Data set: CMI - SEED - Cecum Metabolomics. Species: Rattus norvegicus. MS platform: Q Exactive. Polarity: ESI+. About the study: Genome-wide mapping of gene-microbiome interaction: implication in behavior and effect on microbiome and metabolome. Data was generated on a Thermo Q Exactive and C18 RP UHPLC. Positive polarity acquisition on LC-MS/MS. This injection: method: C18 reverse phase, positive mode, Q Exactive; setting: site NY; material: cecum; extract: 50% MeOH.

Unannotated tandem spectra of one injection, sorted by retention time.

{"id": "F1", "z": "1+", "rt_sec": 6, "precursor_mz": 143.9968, "peak_list": [[84.9598, 100], [122.0193, 40], [120.0236, 36], [102.9702, 17], [97.0075, 10], [102.9483, 9], [121.9661, 9], [120.9808, 5], [125.9639, 2], [84.9378, 2], [119.9510, 2], [83.9300, 2], [143.9969, 2], [102.0125, 2], [71.9521, 2], [78.9974, 1], [76.8937, 1], [103.9089, 1]]}

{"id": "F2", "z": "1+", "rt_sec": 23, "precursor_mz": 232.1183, "peak_list": [[86.0965, 100], [186.1123, 77], [232.1205, 60], [84.0810, 51], [72.0811, 50], [70.0655, 47], [214.1076, 44], [168.1016, 36], [100.0756, 22], [196.0970, 18], [101.0598, 17], [215.1139, 10], [173.0916, 8], [114.0549, 8], [129.1022, 7], [114.0913, 6], [116.0706, 6], [100.0504, 6]]}

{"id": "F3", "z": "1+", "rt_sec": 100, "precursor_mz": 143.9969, "peak_list": [[84.9598, 100], [122.0191, 47], [120.0236, 44], [102.9702, 18], [97.0077, 11], [121.9661, 10], [120.9811, 6], [117.0698, 3], [78.9972, 3], [102.0128, 3], [116.0491, 2], [60.9869, 2], [143.9961, 1], [56.9652, 1], [103.0542, 1], [82.1113, 1], [71.9522, 1]]}

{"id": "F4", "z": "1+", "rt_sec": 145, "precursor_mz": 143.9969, "peak_list": [[84.9598, 100], [120.0236, 59], [122.0192, 57], [121.9662, 27], [97.0074, 19], [102.9702, 17], [120.9808, 5], [102.0131, 5], [62.9295, 5], [78.9974, 3], [103.9557, 3], [60.9581, 2], [86.0965, 2], [71.9519, 2], [104.0091, 2], [56.9653, 1], [60.9869, 1], [122.1640, 1]]}

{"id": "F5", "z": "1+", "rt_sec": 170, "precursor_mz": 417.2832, "peak_list": [[417.2831, 100], [86.0966, 40], [382.9979, 7], [54.0302, 6], [54.0209, 6]]}

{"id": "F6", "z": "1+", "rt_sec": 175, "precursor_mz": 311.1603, "peak_list": [[139.0502, 100], [311.1582, 58], [121.0395, 11], [95.0859, 7]]}

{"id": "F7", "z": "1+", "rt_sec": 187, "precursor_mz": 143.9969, "peak_list": [[84.9598, 100], [122.0192, 97], [120.0236, 73], [121.9661, 60], [97.0076, 26], [102.9704, 21], [62.9295, 9], [102.0128, 4], [78.9973, 4], [79.0181, 4], [120.9648, 4], [103.9556, 4], [120.9807, 3], [121.0271, 3], [56.9653, 3], [60.9581, 3], [60.9867, 2], [88.0232, 2]]}

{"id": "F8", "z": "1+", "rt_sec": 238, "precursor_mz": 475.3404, "peak_list": [[475.3380, 100], [435.2055, 59], [64.9778, 15], [80.9480, 9], [118.9719, 8], [171.7985, 7]]}

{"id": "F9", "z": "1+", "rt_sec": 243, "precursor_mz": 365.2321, "peak_list": [[365.2350, 100], [95.0858, 12], [145.1020, 10], [121.1016, 10], [119.0857, 9], [107.0859, 8], [197.1316, 8], [133.1018, 7], [171.1175, 7], [147.1172, 7], [240.0817, 6], [117.0702, 6], [79.0548, 6], [209.1322, 6], [142.9704, 5], [200.8267, 5], [93.0703, 5], [137.9997, 5]]}

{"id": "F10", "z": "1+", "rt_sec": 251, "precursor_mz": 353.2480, "peak_list": [[157.1013, 100], [335.2356, 76], [159.1169, 54], [211.1483, 54], [197.1327, 47], [317.2269, 32], [145.1016, 29], [199.1481, 28], [81.0701, 28], [171.1172, 27], [105.0700, 18], [183.1171, 18], [225.1641, 17], [209.1329, 17], [95.0855, 17], [223.1478, 16], [185.1325, 16], [131.0858, 15]]}

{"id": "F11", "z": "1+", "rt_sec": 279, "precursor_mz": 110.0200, "peak_list": [[87.0042, 100], [67.0545, 14], [77.9989, 12], [96.0097, 7], [81.0703, 5], [69.0453, 2], [83.0606, 2], [86.0069, 1], [90.9478, 1], [82.0655, 1], [66.9202, 1], [99.8984, 1]]}

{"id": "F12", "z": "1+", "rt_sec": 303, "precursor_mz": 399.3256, "peak_list": [[399.3302, 100], [381.3146, 42], [159.1166, 31], [95.0856, 31], [145.1006, 31], [109.1011, 27], [81.0700, 19], [147.1164, 17], [135.1166, 17], [107.0856, 16], [119.0858, 16], [105.0700, 15], [227.1795, 13], [121.1010, 13], [133.1011, 12], [201.1647, 12], [363.3050, 11], [93.0701, 11]]}
